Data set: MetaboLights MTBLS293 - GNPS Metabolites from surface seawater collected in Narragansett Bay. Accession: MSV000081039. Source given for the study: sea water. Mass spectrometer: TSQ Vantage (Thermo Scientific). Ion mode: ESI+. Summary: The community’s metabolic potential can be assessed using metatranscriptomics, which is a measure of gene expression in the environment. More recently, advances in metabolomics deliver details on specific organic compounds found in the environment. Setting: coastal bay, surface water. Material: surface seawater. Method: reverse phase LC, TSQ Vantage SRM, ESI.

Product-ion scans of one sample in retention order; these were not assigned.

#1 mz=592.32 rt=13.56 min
582.9071[5%]
574.2557[100%]
571.1082[2%]
557.1770[4%]
556.2034[29%]
546.5108[2%]
538.1716[9%]
517.1252[2%]
476.2266[67%]
458.2198[4%]
445.2342[2%]
387.1484[1%]
271.2465[1%]
184.0045[7%]

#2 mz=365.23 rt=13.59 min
347.1760[100%]
329.1309[9%]
291.1940[13%]
273.1330[50%]
255.1015[33%]
237.2039[13%]
227.0940[10%]
189.0568[9%]
175.0327[17%]
159.0900[8%]
157.1442[7%]
147.1057[8%]
144.9985[7%]
130.9473[8%]

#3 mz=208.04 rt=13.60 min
203.0639[9%]
192.0501[9%]
189.9982[64%]
185.0537[20%]
180.0733[26%]
179.1601[22%]
170.0946[5%]
166.9252[100%]
166.0692[9%]
165.1249[26%]
163.0220[13%]
162.0575[6%]
149.0226[28%]
140.1529[10%]

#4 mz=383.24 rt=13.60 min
366.0578[6%]
365.1678[80%]
347.1861[100%]
339.2029[4%]
311.3851[5%]
291.1917[3%]
267.0807[44%]
255.2095[13%]
249.1576[5%]
237.1245[5%]
232.1793[6%]
209.1834[3%]
207.1758[4%]
196.9311[3%]

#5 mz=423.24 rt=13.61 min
411.5031[4%]
406.2737[11%]
405.1856[35%]
404.0983[4%]
378.2232[6%]
376.8845[5%]
353.0891[100%]
349.3039[40%]
325.1369[62%]
285.2222[4%]
279.2252[10%]
267.2064[6%]
239.2294[21%]
212.0618[5%]

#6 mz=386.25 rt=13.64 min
369.9890[14%]
368.9850[51%]
368.1115[100%]
362.8568[16%]
350.8044[46%]
345.3717[14%]
341.1767[31%]
333.0144[53%]
315.2641[18%]
292.9863[14%]
261.9887[17%]
239.1654[27%]
217.0688[17%]
196.1887[20%]

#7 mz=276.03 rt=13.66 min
259.1911[19%]
258.1054[19%]
257.0353[6%]
252.9470[3%]
234.8150[100%]
231.1657[10%]
230.1240[3%]
217.0244[3%]
216.1050[23%]
215.0850[38%]
207.0787[8%]
199.0694[5%]
194.0667[4%]
187.1145[3%]

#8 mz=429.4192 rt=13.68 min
413.3237[6%]
412.7054[5%]
403.0001[1%]
394.9049[3%]
394.1022[4%]
367.0184[3%]
362.7813[2%]
362.0707[3%]
353.3227[2%]
345.4190[1%]
290.2491[100%]
233.0587[2%]
141.0417[15%]
139.9909[82%]

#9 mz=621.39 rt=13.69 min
612.8764[86%]
604.0026[62%]
603.4304[81%]
593.0061[72%]
575.1559[78%]
568.7769[100%]
559.4623[50%]
546.7628[44%]
517.7318[44%]
427.7227[51%]
388.1695[49%]
351.8981[44%]
273.9531[48%]
218.8411[43%]

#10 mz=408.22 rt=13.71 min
398.7364[8%]
391.0219[6%]
390.2364[17%]
373.1261[9%]
372.1966[7%]
362.8901[100%]
362.1814[3%]
344.9254[38%]
319.2156[3%]
313.1599[3%]
276.7899[86%]
269.2701[4%]
259.1555[43%]
173.1199[4%]

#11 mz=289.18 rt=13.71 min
271.1114[100%]
253.0468[9%]
247.0807[83%]
235.1104[11%]
233.0508[22%]
231.0603[21%]
229.1160[24%]
211.2114[11%]
205.1416[14%]
167.0164[21%]
164.9358[11%]
149.1010[13%]
147.0975[8%]
123.0452[9%]

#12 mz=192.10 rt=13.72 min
183.1287[1%]
179.8862[24%]
174.9487[3%]
174.1415[2%]
170.9834[40%]
164.0264[100%]
150.8703[28%]
149.8972[14%]
148.0965[12%]
146.0871[11%]
129.0107[1%]
119.9415[13%]
118.9881[15%]
118.0377[4%]

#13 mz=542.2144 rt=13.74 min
525.1880[3%]
524.1356[6%]
506.0519[5%]
467.1180[20%]
413.0500[8%]
395.1247[100%]
377.3084[10%]
319.9832[7%]
302.0666[5%]
292.0431[11%]
274.1730[6%]
271.1317[13%]
217.1469[7%]
188.9508[8%]

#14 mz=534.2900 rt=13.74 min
525.5937[91%]
524.8091[26%]
498.9693[57%]
497.9344[47%]
491.7544[22%]
481.2106[100%]
420.7813[30%]
411.3167[17%]
375.0341[23%]
337.0639[23%]
315.1476[15%]
313.3263[18%]
273.2154[18%]
213.2512[29%]

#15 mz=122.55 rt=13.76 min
109.0555[15%]
107.8859[41%]
104.9167[2%]
101.9903[44%]
101.1120[14%]
94.9458[100%]
93.9622[24%]
78.9944[6%]
54.9735[7%]

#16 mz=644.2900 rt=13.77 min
635.3940[47%]
634.7327[100%]
626.6724[12%]
626.0413[41%]
625.2667[28%]
604.2979[12%]
591.1742[16%]
581.5604[12%]
538.4370[24%]
527.3235[11%]
416.2664[14%]
252.3099[24%]
243.1581[23%]
229.9014[39%]

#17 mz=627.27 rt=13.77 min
609.0786[100%]
608.2702[32%]
599.4217[24%]
591.1486[38%]
583.3416[17%]
563.9893[19%]
474.1447[15%]
471.0134[14%]
459.1988[19%]
457.5103[16%]
422.0174[11%]
340.9530[13%]
293.0649[12%]
287.6943[35%]

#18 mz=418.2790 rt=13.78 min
401.8486[52%]
401.2208[100%]
396.3131[12%]
391.3051[31%]
387.3246[11%]
384.0609[43%]
382.9784[21%]
366.2455[99%]
365.3518[19%]
348.2177[25%]
337.9792[14%]
337.3259[12%]
334.0610[14%]
268.1026[70%]

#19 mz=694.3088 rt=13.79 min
603.0925[27%]
585.1603[100%]
584.3095[7%]
480.3435[8%]
450.0715[5%]
377.2034[74%]
376.1529[50%]
358.4294[8%]
317.2394[62%]
316.2361[37%]
300.2023[6%]
299.1570[10%]
264.0709[9%]
263.2770[6%]

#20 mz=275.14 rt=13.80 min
266.2376[3%]
258.0512[12%]
257.0181[100%]
256.2431[3%]
254.8309[3%]
246.9729[3%]
239.2442[5%]
229.1692[5%]
221.0434[7%]
217.0984[4%]
215.0898[31%]
203.0973[4%]
201.1780[3%]
199.0055[4%]

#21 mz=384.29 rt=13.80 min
367.1780[100%]
366.1739[20%]
365.1432[2%]
348.9858[2%]
348.2961[6%]
346.2156[2%]
331.0040[2%]
322.9492[3%]
320.9975[34%]
320.2680[3%]
313.3671[3%]
303.2060[3%]
294.9403[2%]
260.9892[8%]

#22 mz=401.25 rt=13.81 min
392.7450[30%]
384.1051[8%]
383.1055[100%]
373.3524[6%]
366.3614[9%]
365.2493[17%]
355.0661[32%]
347.3033[6%]
345.2654[6%]
342.8471[9%]
331.3429[10%]
241.0720[7%]
229.0267[7%]
148.8774[11%]

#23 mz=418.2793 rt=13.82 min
409.4448[4%]
400.6767[42%]
399.8791[10%]
398.8776[3%]
383.0062[23%]
382.1856[6%]
372.3951[2%]
365.0573[100%]
363.9939[2%]
347.1861[30%]
337.0208[3%]
323.2385[2%]
267.0370[31%]
227.2273[3%]

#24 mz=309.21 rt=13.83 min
291.0889[100%]
290.2113[4%]
279.1628[4%]
273.1194[18%]
267.8722[4%]
264.0836[6%]
255.1706[6%]
235.1703[4%]
233.0116[16%]
227.0334[4%]
225.2225[6%]
217.2485[5%]
175.1791[4%]
171.1127[6%]

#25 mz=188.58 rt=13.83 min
170.9678[12%]
169.9422[20%]
168.0342[100%]
165.9535[8%]
160.9580[12%]
153.1690[3%]
147.9336[26%]
146.9236[10%]
145.0619[5%]
142.9015[6%]
119.0095[3%]
114.9892[3%]
85.0569[2%]
83.0301[3%]

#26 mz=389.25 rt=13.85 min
380.6953[29%]
371.2997[100%]
370.7920[21%]
353.2138[21%]
345.0307[17%]
343.0053[14%]
331.2915[79%]
324.9048[13%]
317.2928[9%]
308.1283[8%]
297.3119[17%]
272.9788[9%]
265.0271[11%]
263.2939[10%]

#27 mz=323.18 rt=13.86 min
305.0946[41%]
291.1047[2%]
287.0685[20%]
277.8448[4%]
277.1228[3%]
269.0475[6%]
249.1772[4%]
235.0961[100%]
231.1745[3%]
213.1413[5%]
207.0273[4%]
191.0363[2%]
175.1254[2%]
150.9650[3%]

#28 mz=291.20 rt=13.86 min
282.0714[14%]
273.2124[100%]
255.1659[20%]
249.9478[7%]
243.1012[8%]
235.2222[6%]
233.1891[51%]
231.1314[11%]
227.1424[16%]
213.1430[6%]
211.1230[6%]
207.0589[13%]
204.9959[11%]
197.0530[38%]

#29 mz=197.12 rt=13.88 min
184.7980[2%]
178.9778[100%]
176.0544[3%]
169.0509[2%]
164.9843[2%]
160.9708[15%]
155.9004[3%]
154.9298[3%]
137.0333[4%]
135.0376[56%]
133.0143[4%]
121.1465[2%]
106.9332[3%]
95.0895[2%]

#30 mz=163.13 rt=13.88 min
145.0908[12%]
139.8756[2%]
135.0900[14%]
121.8975[15%]
120.9807[12%]
116.9574[10%]
106.9372[100%]
105.0312[3%]
101.0602[10%]
91.0430[4%]
88.8687[29%]
83.0140[3%]
72.9123[5%]

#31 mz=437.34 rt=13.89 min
425.2535[10%]
420.0298[4%]
419.0656[17%]
401.3282[12%]
396.2286[2%]
394.6641[2%]
392.0439[100%]
391.4078[7%]
390.8626[11%]
377.1772[5%]
371.2423[2%]
359.0964[6%]
339.0259[3%]
268.0683[3%]

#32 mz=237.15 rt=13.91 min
219.0784[40%]
201.0441[12%]
191.0895[6%]
180.9640[35%]
177.0476[43%]
173.0602[9%]
163.0298[8%]
161.0912[4%]
159.0828[100%]
148.9438[4%]
134.9474[5%]
133.0545[7%]
130.9692[5%]
121.0434[6%]

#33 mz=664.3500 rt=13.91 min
647.2298[14%]
646.1874[100%]
632.3855[20%]
628.2601[47%]
620.3962[23%]
611.3126[48%]
603.5181[20%]
535.7861[37%]
535.1612[21%]
500.9009[43%]
366.1019[20%]
358.0340[20%]
357.1259[75%]
354.9799[38%]

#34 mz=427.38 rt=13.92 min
409.1729[59%]
397.2537[6%]
395.2335[9%]
391.1989[26%]
389.3492[7%]
381.1336[5%]
350.0564[5%]
349.1386[6%]
346.3989[11%]
345.1596[7%]
287.1021[74%]
268.9180[100%]
141.1259[5%]
129.0239[29%]

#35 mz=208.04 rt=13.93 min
199.1336[46%]
194.7661[12%]
190.9848[9%]
190.1629[48%]
186.9881[74%]
184.8609[9%]
166.9036[100%]
165.1620[6%]
162.8975[6%]
162.0438[7%]
151.0449[6%]
149.1513[16%]
147.1421[9%]
120.9043[7%]

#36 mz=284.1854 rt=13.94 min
267.1864[48%]
266.1038[100%]
265.0491[12%]
256.2658[10%]
239.0909[83%]
223.2510[11%]
221.0106[19%]
209.9939[11%]
201.1490[13%]
200.0655[11%]
171.0352[17%]
157.9247[16%]
135.0616[13%]
133.8768[10%]

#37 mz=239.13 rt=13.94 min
221.1108[100%]
211.0954[5%]
203.0953[20%]
196.9740[8%]
193.0751[8%]
178.9838[7%]
175.1369[9%]
168.9807[15%]
163.0704[5%]
160.9739[5%]
156.9973[6%]
148.9531[6%]
131.1356[6%]
107.0160[6%]

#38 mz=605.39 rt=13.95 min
588.1529[17%]
587.0923[100%]
573.2741[34%]
546.6367[18%]
533.5872[27%]
532.0725[14%]
510.7407[14%]
459.2241[14%]
405.4221[16%]
393.9661[17%]
387.1701[70%]
361.1565[21%]
343.2154[60%]
329.2167[14%]

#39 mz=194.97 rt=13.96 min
177.0030[67%]
174.0174[23%]
167.1053[10%]
166.0848[13%]
159.1051[13%]
152.9568[29%]
150.9597[10%]
148.8957[12%]
137.9054[18%]
136.0708[7%]
135.0656[100%]
133.0297[13%]
89.0474[25%]
57.8927[17%]

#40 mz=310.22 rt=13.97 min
300.7053[13%]
293.0490[95%]
292.0891[100%]
284.9760[11%]
275.1507[8%]
268.9094[14%]
267.9570[5%]
266.1074[18%]
247.0970[6%]
236.0485[7%]
227.1607[10%]
193.2175[6%]
175.9839[6%]
139.9781[14%]

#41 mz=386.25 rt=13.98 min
369.0484[51%]
368.3774[16%]
367.7747[20%]
351.0268[100%]
350.1455[10%]
341.1469[13%]
340.1613[14%]
333.1357[37%]
322.9947[43%]
313.9803[10%]
291.2186[11%]
267.1319[6%]
262.2514[7%]
254.8513[8%]

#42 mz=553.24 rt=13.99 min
542.1270[12%]
541.4936[69%]
540.8057[100%]
534.8327[26%]
532.0994[20%]
520.6005[39%]
515.4929[12%]
507.0530[12%]
496.7361[17%]
473.0551[13%]
471.1943[15%]
389.1976[20%]
375.2666[22%]
314.6947[33%]

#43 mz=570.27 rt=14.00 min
560.9424[37%]
557.8552[36%]
553.1151[74%]
552.4129[68%]
551.9084[100%]
551.1708[30%]
534.0175[27%]
517.2115[36%]
516.2353[38%]
512.2003[24%]
487.0381[32%]
454.3798[28%]
353.3892[40%]
243.2467[49%]

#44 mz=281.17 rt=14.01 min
281.1692[4%]
272.2693[16%]
263.0748[100%]
249.1003[5%]
245.2474[47%]
239.1056[6%]
234.8687[16%]
227.2351[5%]
222.9755[7%]
179.1663[8%]
175.0076[10%]
166.8020[7%]
151.1767[5%]
106.9770[7%]

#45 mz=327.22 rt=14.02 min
327.2163[37%]
318.0128[6%]
309.0707[100%]
306.2157[7%]
299.1997[8%]
291.1525[24%]
281.0845[12%]
253.2319[7%]
251.1252[7%]
249.1609[7%]
233.0479[7%]
227.0396[8%]
215.0362[7%]
191.0718[8%]

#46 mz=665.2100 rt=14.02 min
647.2130[23%]
629.1447[13%]
621.3449[2%]
606.2808[2%]
595.2059[4%]
568.9033[3%]
506.3028[2%]
399.6518[2%]
397.4570[2%]
374.7514[5%]
357.7757[2%]
356.9716[100%]
264.9976[9%]
214.8239[2%]

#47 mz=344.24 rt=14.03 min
327.0363[77%]
326.1979[100%]
309.0219[62%]
306.8096[13%]
303.0094[16%]
299.1510[45%]
283.9717[24%]
283.0571[12%]
281.1489[69%]
280.0991[14%]
273.2429[17%]
267.1825[16%]
256.1040[24%]
239.2113[67%]

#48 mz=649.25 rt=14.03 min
631.6500[35%]
630.8929[68%]
557.1487[100%]
539.0815[80%]
521.1954[35%]
475.3673[10%]
459.1202[59%]
441.2174[18%]
422.9340[10%]
341.1124[73%]
331.1398[86%]
312.6911[20%]
248.9467[10%]
233.1225[13%]

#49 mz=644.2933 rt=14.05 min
636.4260[35%]
627.1337[100%]
610.3004[41%]
599.2893[27%]
582.3546[51%]
553.1620[15%]
547.2373[22%]
511.9060[18%]
509.0574[26%]
496.2406[34%]
491.0714[31%]
423.3074[23%]
260.1210[36%]
210.0042[15%]

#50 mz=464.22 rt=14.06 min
452.8902[46%]
447.3545[12%]
446.2575[29%]
438.2487[15%]
432.0940[11%]
428.4922[9%]
418.2894[11%]
403.1057[10%]
336.8347[9%]
297.0551[9%]
214.0022[100%]
184.0072[25%]
172.8898[13%]
141.0597[10%]

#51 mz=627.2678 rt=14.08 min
610.2849[100%]
609.7584[82%]
591.5754[20%]
589.8151[55%]
579.6689[27%]
573.8609[35%]
568.8903[38%]
567.9957[23%]
562.0931[28%]
548.4394[59%]
476.1667[63%]
421.0344[18%]
414.3973[19%]
404.4908[29%]

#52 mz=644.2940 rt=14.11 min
634.5590[42%]
627.0955[38%]
626.2042[100%]
592.3619[17%]
577.1635[17%]
538.1412[18%]
524.8887[24%]
515.5936[21%]
493.3070[21%]
449.6611[17%]
406.2259[17%]
274.0298[21%]
265.1109[20%]
220.9496[30%]

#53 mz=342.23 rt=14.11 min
326.0232[7%]
325.1485[6%]
324.1167[28%]
306.9609[100%]
300.9589[8%]
297.2216[11%]
292.3374[6%]
289.3043[47%]
271.1409[29%]
261.1164[10%]
219.0304[6%]
214.2163[10%]
209.1463[13%]
164.1232[6%]

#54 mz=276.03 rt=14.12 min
258.0861[27%]
257.2171[11%]
253.0298[8%]
243.2147[13%]
234.8205[100%]
234.2317[10%]
230.9024[7%]
216.1409[20%]
215.2260[35%]
203.9273[7%]
197.0706[7%]
196.0728[8%]
194.0512[11%]
151.0539[6%]

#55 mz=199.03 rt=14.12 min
181.1484[62%]
157.9289[100%]
156.9822[35%]
135.0152[27%]
121.0201[57%]
113.9841[27%]
110.9704[39%]
107.0129[49%]
96.9708[99%]
94.9461[44%]
92.9391[34%]
82.8929[90%]
80.8943[46%]
68.9238[46%]

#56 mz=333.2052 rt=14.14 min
316.1457[6%]
315.1287[100%]
297.0874[39%]
286.9848[4%]
279.0308[18%]
273.1620[3%]
261.0867[6%]
259.1660[4%]
237.2123[3%]
226.9553[3%]
217.2577[4%]
199.0872[3%]
185.1196[3%]
167.0486[4%]

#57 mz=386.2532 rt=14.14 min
378.8427[29%]
370.1155[28%]
369.2668[100%]
368.6934[31%]
351.9727[15%]
351.0976[34%]
341.0736[41%]
333.9507[16%]
333.3809[16%]
331.9875[16%]
316.1390[22%]
315.2072[12%]
237.2040[15%]
218.1973[20%]

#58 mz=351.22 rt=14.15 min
342.2444[12%]
333.0650[100%]
332.1748[6%]
324.1559[7%]
315.1860[62%]
309.1198[6%]
305.0075[6%]
297.1558[30%]
279.1503[6%]
277.2152[4%]
261.2107[9%]
235.2159[6%]
223.0363[5%]
213.1779[3%]

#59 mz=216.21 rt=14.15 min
206.8822[12%]
200.8979[4%]
199.1284[55%]
197.9927[100%]
195.9202[37%]
195.0583[36%]
187.9879[9%]
174.9203[39%]
171.8830[11%]
171.1692[24%]
160.1554[5%]
147.9745[6%]
138.9791[9%]
118.9158[5%]

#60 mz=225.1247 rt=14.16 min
212.7682[11%]
207.1124[100%]
204.0749[28%]
197.1033[11%]
193.0855[18%]
189.1569[21%]
183.9100[32%]
175.1641[12%]
167.0106[13%]
164.9962[26%]
149.0322[22%]
143.0676[43%]
124.9208[78%]
109.1202[9%]

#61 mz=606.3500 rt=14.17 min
595.3382[39%]
588.7750[100%]
587.8783[65%]
569.7415[32%]
568.4988[27%]
514.8412[23%]
509.8185[43%]
421.1529[52%]
389.9625[46%]
311.2081[30%]
299.3548[37%]
284.8987[33%]
203.1557[36%]
192.2483[28%]

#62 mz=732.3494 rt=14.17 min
724.2412[45%]
723.1414[73%]
715.1168[17%]
714.0957[46%]
701.1432[23%]
697.3126[100%]
694.2288[25%]
685.6487[49%]
679.7199[31%]
669.9452[12%]
658.4433[8%]
596.5786[15%]
567.0373[73%]
364.4480[12%]

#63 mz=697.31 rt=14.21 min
660.9902[15%]
639.5038[9%]
629.2288[8%]
625.2798[7%]
605.2872[100%]
574.0436[13%]
555.3118[14%]
507.1566[10%]
419.0106[12%]
397.2289[11%]
379.4434[27%]
361.2564[9%]
281.1466[11%]
255.2895[7%]

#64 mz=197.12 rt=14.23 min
187.9702[2%]
184.8600[4%]
179.0352[100%]
176.0379[7%]
160.9516[14%]
156.0087[1%]
155.0000[1%]
151.0993[2%]
141.0446[1%]
134.9986[48%]
133.0711[2%]
121.0373[2%]
107.0768[3%]

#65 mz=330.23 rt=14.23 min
313.1407[10%]
312.1134[44%]
310.1075[9%]
295.0026[100%]
293.8528[9%]
289.1832[9%]
276.9328[23%]
270.1557[63%]
267.2578[15%]
263.1826[55%]
245.1979[36%]
224.9465[62%]
224.2055[12%]
124.9983[91%]

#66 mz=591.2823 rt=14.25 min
583.0286[4%]
574.8798[13%]
574.0237[11%]
557.1049[2%]
476.1994[3%]
408.1062[100%]
407.0880[66%]
401.1777[2%]
390.1104[6%]
389.1691[7%]
361.4456[3%]
251.0495[4%]
237.9908[4%]
233.1823[2%]

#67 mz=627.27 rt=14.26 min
610.5025[12%]
609.2238[18%]
604.7004[11%]
591.2830[20%]
581.3168[14%]
562.6707[10%]
555.0866[16%]
495.2757[36%]
490.9236[31%]
465.3254[28%]
443.1456[100%]
429.0112[9%]
406.9255[12%]
243.7744[23%]

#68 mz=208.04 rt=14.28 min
199.0847[7%]
191.0497[5%]
190.0723[57%]
178.1507[12%]
173.1580[7%]
167.0128[100%]
164.9959[10%]
162.9897[5%]
158.0116[10%]
149.1648[22%]
146.8938[5%]
145.0589[9%]
133.0363[13%]
119.9457[5%]

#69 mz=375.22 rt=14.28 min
357.0667[100%]
339.0153[25%]
334.0186[4%]
311.0424[11%]
304.2822[4%]
303.1742[5%]
293.2120[9%]
238.0017[3%]
235.2576[3%]
223.0115[27%]
218.9487[3%]
213.1259[3%]
169.0224[3%]
163.1003[3%]

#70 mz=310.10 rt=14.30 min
301.1785[14%]
292.9367[12%]
292.0815[40%]
291.2567[38%]
286.8406[11%]
273.9106[6%]
268.8535[86%]
265.0988[37%]
263.9212[100%]
247.0747[38%]
174.0335[11%]
164.1356[7%]
152.9846[9%]
116.9887[13%]

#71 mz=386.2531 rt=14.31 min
369.2052[55%]
368.1505[100%]
366.8710[32%]
351.1770[21%]
350.1152[23%]
345.2609[67%]
333.1137[77%]
323.3776[20%]
322.8481[46%]
315.3452[25%]
312.2951[17%]
305.3013[16%]
255.3114[22%]
201.0958[15%]

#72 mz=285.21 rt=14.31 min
275.9936[9%]
267.7613[3%]
267.1209[100%]
257.0652[4%]
240.0797[10%]
239.0833[8%]
237.1418[2%]
199.2118[1%]
197.0321[2%]
190.2426[2%]
158.9668[7%]
140.9177[3%]
127.0089[93%]
108.9633[17%]

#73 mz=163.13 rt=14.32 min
154.0585[2%]
145.0758[21%]
134.9958[6%]
121.8384[8%]
120.8369[14%]
116.9211[3%]
113.1090[1%]
106.9520[100%]
105.0141[1%]
101.0326[9%]
72.9826[3%]
68.9882[1%]
54.8980[1%]

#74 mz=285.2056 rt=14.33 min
277.2735[4%]
268.1981[100%]
262.9488[3%]
251.2656[7%]
250.1698[8%]
245.1193[13%]
241.0781[13%]
227.1233[7%]
211.1468[3%]
209.2029[2%]
127.9612[31%]
127.0596[21%]
109.9654[9%]
108.9956[8%]

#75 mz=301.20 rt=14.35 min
292.6808[4%]
283.0981[100%]
273.1243[4%]
264.9099[12%]
262.9749[3%]
259.8077[9%]
255.1614[15%]
245.0612[11%]
227.2554[4%]
185.0243[3%]
183.2366[3%]
133.0716[4%]
129.0069[10%]
114.9196[3%]

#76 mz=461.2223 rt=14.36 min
443.3812[1%]
442.8810[1%]
415.2084[2%]
336.0940[18%]
335.1454[100%]

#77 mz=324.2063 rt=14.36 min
307.0492[30%]
289.0497[11%]
280.1328[1%]
279.1184[1%]
269.0839[100%]
268.0867[25%]
233.1143[1%]
219.2282[1%]
213.1629[6%]
181.0595[81%]
167.1262[2%]
151.0469[4%]

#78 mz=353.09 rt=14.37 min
344.0538[3%]
334.9837[100%]
334.2401[12%]
317.0086[40%]
309.1120[2%]
298.9454[26%]
289.0106[2%]
281.0392[30%]
263.2194[7%]
237.1357[3%]
232.9086[3%]
230.9835[11%]
217.1338[2%]
195.1832[3%]

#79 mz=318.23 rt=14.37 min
301.0569[100%]
300.0898[88%]
282.7285[15%]
282.1292[31%]
273.0462[44%]
272.0263[14%]
255.0463[35%]
240.2659[9%]
237.1036[12%]
228.8424[16%]
197.1449[8%]
162.2115[12%]
160.9907[8%]
150.0897[8%]

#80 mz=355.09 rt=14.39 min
336.9571[100%]
336.1640[9%]
318.9642[26%]
309.1703[4%]
300.9948[15%]
299.0937[14%]
283.1530[24%]
280.9975[22%]
263.2343[4%]
245.3046[5%]
233.1517[4%]
230.9916[9%]
229.1027[4%]
194.9868[5%]

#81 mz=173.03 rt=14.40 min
164.0494[1%]
155.9821[2%]
155.0412[12%]
149.8582[2%]
145.0369[3%]
141.0329[4%]
131.8823[100%]
130.0301[1%]
127.0270[1%]
113.0788[2%]
109.0260[2%]
89.8717[2%]
89.0345[2%]

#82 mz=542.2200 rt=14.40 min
527.0463[4%]
524.1756[15%]
467.2490[6%]
413.2548[29%]
395.1768[100%]
394.1740[5%]
377.1834[17%]
348.9546[3%]
319.9810[5%]
310.2218[8%]
292.2004[4%]
273.9904[14%]
271.1475[5%]
217.0612[5%]

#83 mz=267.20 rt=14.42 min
249.0531[100%]
230.9633[15%]
226.0014[9%]
225.1296[11%]
221.1210[29%]
213.1369[9%]
209.2058[7%]
203.0287[9%]
193.1543[6%]
178.8947[6%]
163.1481[9%]
139.0665[11%]
133.1484[5%]
111.0724[6%]

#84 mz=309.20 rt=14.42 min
300.3192[5%]
292.1662[3%]
291.0912[100%]
276.1877[5%]
273.1489[36%]
267.2714[6%]
263.2615[5%]
259.0811[9%]
255.0997[6%]
236.9861[3%]
233.2064[10%]
199.2414[4%]
175.0331[5%]
165.0261[19%]

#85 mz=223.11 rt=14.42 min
204.9750[72%]
202.1136[6%]
191.0569[7%]
187.1507[11%]
181.1304[10%]
178.9469[7%]
177.9934[13%]
176.9386[100%]
167.1345[10%]
163.0745[85%]
152.9540[7%]
125.0250[92%]
83.0423[92%]
68.9999[36%]

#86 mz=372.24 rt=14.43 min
354.9467[33%]
354.0188[14%]
337.0622[21%]
331.1119[15%]
327.0456[16%]
326.3321[15%]
313.9083[10%]
299.1454[15%]
279.2496[10%]
260.0815[17%]
259.1610[100%]
240.7649[16%]
146.9781[77%]
128.8940[44%]

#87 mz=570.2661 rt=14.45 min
562.0350[23%]
560.7972[24%]
552.8305[100%]
552.0398[90%]
535.0996[65%]
517.1028[19%]
515.7647[16%]
481.2581[31%]
472.4256[18%]
443.4472[17%]
407.2446[20%]
372.9597[33%]
355.1168[90%]
256.1628[24%]

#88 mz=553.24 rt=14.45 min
535.2575[96%]
534.6763[65%]
531.0020[31%]
522.4111[25%]
520.9955[55%]
517.1205[76%]
494.9704[100%]
480.3882[52%]
477.8692[41%]
466.2253[31%]
412.4349[31%]
391.6568[54%]
355.9578[46%]
315.1637[33%]

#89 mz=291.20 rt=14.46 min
273.1091[100%]
255.1594[24%]
250.1366[4%]
247.1169[4%]
245.1463[5%]
237.1063[15%]
233.1957[5%]
231.2016[6%]
219.2542[4%]
206.9738[5%]
197.1407[4%]
171.1666[5%]
169.0587[3%]
149.1410[4%]

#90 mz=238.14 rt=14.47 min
220.9620[15%]
220.0927[100%]
217.2102[35%]
202.1215[4%]
196.8881[24%]
196.0812[14%]
193.9961[18%]
193.0830[37%]
192.0364[8%]
178.1743[4%]
172.1150[19%]
163.1203[6%]
160.0187[14%]
156.1511[5%]

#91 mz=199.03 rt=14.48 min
180.9848[100%]
180.1702[34%]
163.0429[26%]
157.9432[69%]
120.9987[52%]
110.8536[28%]
106.9904[43%]
99.9075[35%]
96.9301[88%]
94.9699[47%]
92.9635[48%]
82.9370[90%]
80.9121[34%]
68.9865[42%]
